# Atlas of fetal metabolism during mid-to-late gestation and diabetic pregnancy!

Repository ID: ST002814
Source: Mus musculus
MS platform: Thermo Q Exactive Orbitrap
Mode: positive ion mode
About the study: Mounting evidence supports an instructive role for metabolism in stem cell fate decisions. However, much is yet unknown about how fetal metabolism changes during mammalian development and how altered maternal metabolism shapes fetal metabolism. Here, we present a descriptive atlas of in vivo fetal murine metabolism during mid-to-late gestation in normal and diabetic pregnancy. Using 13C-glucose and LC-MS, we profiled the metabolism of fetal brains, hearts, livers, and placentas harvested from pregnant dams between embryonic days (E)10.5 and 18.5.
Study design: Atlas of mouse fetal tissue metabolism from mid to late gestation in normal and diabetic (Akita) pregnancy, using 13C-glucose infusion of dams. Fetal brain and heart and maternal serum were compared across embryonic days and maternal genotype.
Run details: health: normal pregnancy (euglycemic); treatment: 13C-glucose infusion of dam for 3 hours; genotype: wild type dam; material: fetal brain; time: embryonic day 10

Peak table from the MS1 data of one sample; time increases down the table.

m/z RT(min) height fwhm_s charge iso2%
279.0465 9.12 2.5e5 17 1 -
414.8825 9.12 1.2e5 36 1 11
336.8928 9.12 9.0e4 36 - -
617.9466 9.12 8.3e4 42 - -
531.8621 9.12 8.3e4 29 - -
218.9422 9.12 8.2e4 26 - -
152.0702 9.12 8.1e4 17 1 -
618.0719 9.12 8.0e4 36 - -
545.0427 9.12 4.3e4 20 - -
414.8953 9.12 4.1e4 26 - -
629.8388 9.12 3.4e4 26 - -
366.0795 9.12 3.0e4 26 - -
705.9377 9.12 2.5e4 42 - -
643.0193 9.12 2.1e4 13 - -
626.8137 9.12 1.9e4 30 - -
658.7390 9.12 1.8e4 23 - -
181.0702 9.12 1.8e4 17 - -
573.8175 9.12 1.7e4 20 - -
218.1237 9.12 1.6e4 26 - -
217.0813 9.12 1.6e4 95 - -
422.8806 9.12 1.4e4 17 - -
438.8407 9.18 2.1e5 30 1 -
198.0756 9.18 2.1e5 20 1 13
203.0521 9.18 1.9e5 23 1 -
212.1259 9.18 1.3e5 20 - -
243.0256 9.18 6.3e4 23 1 -
215.1018 9.18 6.1e4 23 - -
337.1144 9.18 3.9e4 36 - -
430.8601 9.18 3.6e4 36 - -
706.2243 9.18 3.1e4 39 - -
469.0478 9.18 3.0e4 20 - -
460.8226 9.18 2.8e4 23 - -
618.6982 9.18 2.1e4 20 - -
634.7947 9.18 2.0e4 23 - -
618.5740 9.18 1.8e4 46 - -
262.0914 9.18 1.7e4 33 - -
110.0601 9.18 1.5e4 20 - -
262.1430 9.18 1.4e4 30 - -
512.8591 9.18 1.3e4 23 - -
171.0877 9.18 1.2e4 82 - -
246.0358 9.18 1.1e4 17 - -
191.0657 9.23 3.0e5 20 1 -
261.0360 9.23 9.8e4 20 1 17
227.2221 9.23 7.1e4 39 - -
353.9192 9.23 6.6e4 36 - -
617.8209 9.23 6.4e4 33 2 -
244.0782 9.23 5.7e4 23 - -
283.0178 9.23 4.3e4 20 - -
528.8369 9.23 3.3e4 33 - -
536.8179 9.23 3.2e4 23 - -
654.7674 9.23 2.7e4 30 - -
278.9841 9.23 2.2e4 16 - -
219.0048 9.23 1.8e4 13 - -
264.0464 9.23 1.7e4 13 - -
454.8145 9.23 1.7e4 23 - -
540.8314 9.23 1.2e4 13 - -
158.9215 9.23 1.1e4 23 - -
115.0946 9.23 1.1e4 23 - -
188.0313 9.29 1.1e5 20 - -
273.0359 9.29 8.2e4 20 1 -
192.9868 9.29 7.5e4 16 - -
256.9269 9.29 6.4e4 30 - -
174.0150 9.29 6.4e4 16 - -
500.0212 9.29 5.8e4 23 1 -
282.0996 9.29 5.8e4 36 - -
313.0282 9.29 3.7e4 16 - -
436.8770 9.29 3.2e4 23 - -
142.0859 9.29 2.8e4 239 - -
308.0731 9.29 2.5e4 39 - -
191.0415 9.29 2.4e4 13 - -
347.1660 9.29 2.0e4 13 - -
178.0581 9.29 1.9e4 36 - -
244.1170 9.29 1.8e4 148 - -
273.9534 9.29 1.4e4 30 - -
534.8545 9.29 1.4e4 16 - -
308.1475 9.29 1.2e4 72 - -
240.9242 9.34 6.5e4 30 - -
358.8747 9.34 6.0e4 23 - -
338.9003 9.34 3.9e4 27 - -
291.0464 9.34 3.7e4 20 - -
303.0463 9.34 3.7e4 29 - -
332.0524 9.34 3.0e4 23 - -
330.0718 9.34 2.8e4 33 - -
408.1053 9.34 2.4e4 20 - -
172.0963 9.34 2.3e4 577 - -
436.8648 9.34 2.2e4 26 - -
192.9656 9.34 1.7e4 13 - -
250.0375 9.34 1.6e4 29 - -
482.9945 9.34 1.5e4 13 - -
353.1330 9.34 1.5e4 13 - -
206.0547 9.34 1.3e4 20 - -
226.0550 9.40 2.8e5 23 1 -
231.0103 9.40 9.4e4 16 - -
665.0366 9.40 5.1e4 16 1 34
278.9088 9.40 4.7e4 23 - -
428.0776 9.40 3.4e4 16 - -
209.9923 9.40 3.2e4 19 - -
502.9844 9.40 3.0e4 16 - -
198.0270 9.40 2.0e4 13 - -
333.0577 9.40 1.6e4 42 - -
373.9099 9.40 1.5e4 33 - -
346.1233 9.40 1.2e4 13 - -
234.0601 9.40 1.1e4 16 - -
405.0079 9.45 2.3e5 23 1 10
586.0932 9.45 1.4e5 19 - -
587.0967 9.45 1.0e5 19 1 -
590.1070 9.45 9.1e4 19 1 -
186.0157 9.45 7.4e4 16 - -
589.0421 9.45 6.4e4 16 - -
589.1037 9.45 4.7e4 19 - -
427.0936 9.45 4.6e4 16 - -
228.1223 9.45 4.4e4 120 - -
205.1178 9.45 1.6e4 19 - -
408.0178 9.45 1.4e4 19 - -
218.1379 9.45 1.1e4 512 - -
220.1171 9.45 1.1e4 49 - -
202.1434 9.45 1.1e4 62 - -
220.1814 9.45 1.0e4 186 - -
145.1332 9.45 1.0e4 13 - -
274.2729 9.45 8.9e3 39 - -
212.0098 9.50 4.6e4 49 - -
257.1483 9.50 4.3e4 173 - -
205.1541 9.50 4.2e4 26 - -
709.7895 9.50 3.6e4 42 - -
823.9004 9.50 3.5e4 20 - -
366.0951 9.50 2.7e4 16 - -
156.0560 9.50 2.5e4 29 - -
618.4476 9.50 2.4e4 56 - -
213.1589 9.50 1.8e4 577 - -
260.0522 9.50 1.7e4 39 - -
337.1704 9.50 1.6e4 13 - -
158.0959 9.50 1.3e4 400 - -
242.1571 9.50 1.2e4 76 - -
174.1271 9.50 1.1e4 516 - -
202.1067 9.50 1.0e4 215 - -
117.0739 9.50 9.8e3 49 - -
395.1596 9.50 9.8e3 19 - -
327.5953 9.56 1.1e5 16 2 -
725.9231 9.56 1.0e5 29 1 20
318.1761 9.56 5.8e4 19 - -
710.0759 9.56 5.3e4 29 - -
621.3168 9.56 5.2e4 36 - -
383.2160 9.56 4.8e4 319 - -
621.4426 9.56 4.4e4 36 - -
709.6462 9.56 3.2e4 23 - -
122.0810 9.56 2.5e4 279 - -
416.1106 9.56 2.5e4 33 - -
452.3201 9.56 1.8e4 365 - -
741.9001 9.56 1.8e4 23 - -
649.0194 9.56 1.7e4 23 - -
183.0397 9.56 1.7e4 23 - -
289.1132 9.56 1.6e4 33 - -
321.0569 9.56 1.5e4 33 - -
308.0288 9.56 1.4e4 52 - -
139.0499 9.56 1.3e4 46 - -
256.1747 9.56 1.3e4 98 - -
183.1012 9.56 1.1e4 222 - -
426.9898 9.56 1.1e4 20 - -
128.1068 9.56 1.1e4 228 - -
318.1537 9.56 1.1e4 29 - -
225.1224 9.56 9.9e3 179 - -
525.0278 9.61 3.1e5 23 1 9
511.0114 9.61 2.3e5 23 1 -
179.0569 9.61 2.3e5 16 - -
422.0344 9.61 2.1e5 26 1 16
364.0638 9.61 1.6e5 20 1 -
513.0180 9.61 1.4e5 23 1 -
256.1645 9.61 1.2e5 529 - -
605.9778 9.61 1.0e5 26 1 -
546.9973 9.61 1.0e5 23 1 -
159.0396 9.61 7.3e4 16 - -
199.0320 9.61 6.5e4 23 - -
180.0602 9.61 5.9e4 16 - -
574.0070 9.61 5.4e4 23 1 -
710.3624 9.61 3.9e4 23 - -
97.9915 9.61 3.8e4 39 - -
621.1919 9.61 3.8e4 36 2 -
710.2186 9.61 3.7e4 42 - -
586.9744 9.61 3.6e4 26 - -
160.0429 9.61 2.8e4 13 - -
291.1174 9.61 2.7e4 16 - -
532.9782 9.61 2.5e4 17 - -
719.0884 9.61 2.4e4 33 - -
538.0820 9.61 2.3e4 16 - -
425.0443 9.61 2.2e4 23 - -
176.0913 9.61 2.1e4 165 - -
589.0076 9.61 2.0e4 23 - -
214.9704 9.61 1.9e4 52 - -
333.0852 9.61 1.8e4 72 - -
308.0333 9.61 1.3e4 19 - -
426.0473 9.61 1.2e4 13 - -
167.1061 9.61 1.1e4 522 - -
200.1639 9.61 9.2e3 56 - -
410.1828 9.61 9.0e3 17 - -
388.1954 9.61 8.1e3 16 - -
139.0175 9.66 1.7e5 42 - -
627.9462 9.66 1.6e5 29 1 17
242.6411 9.66 1.1e5 20 2 -
262.0496 9.66 1.1e5 86 - -
280.1130 9.66 6.6e4 20 - -
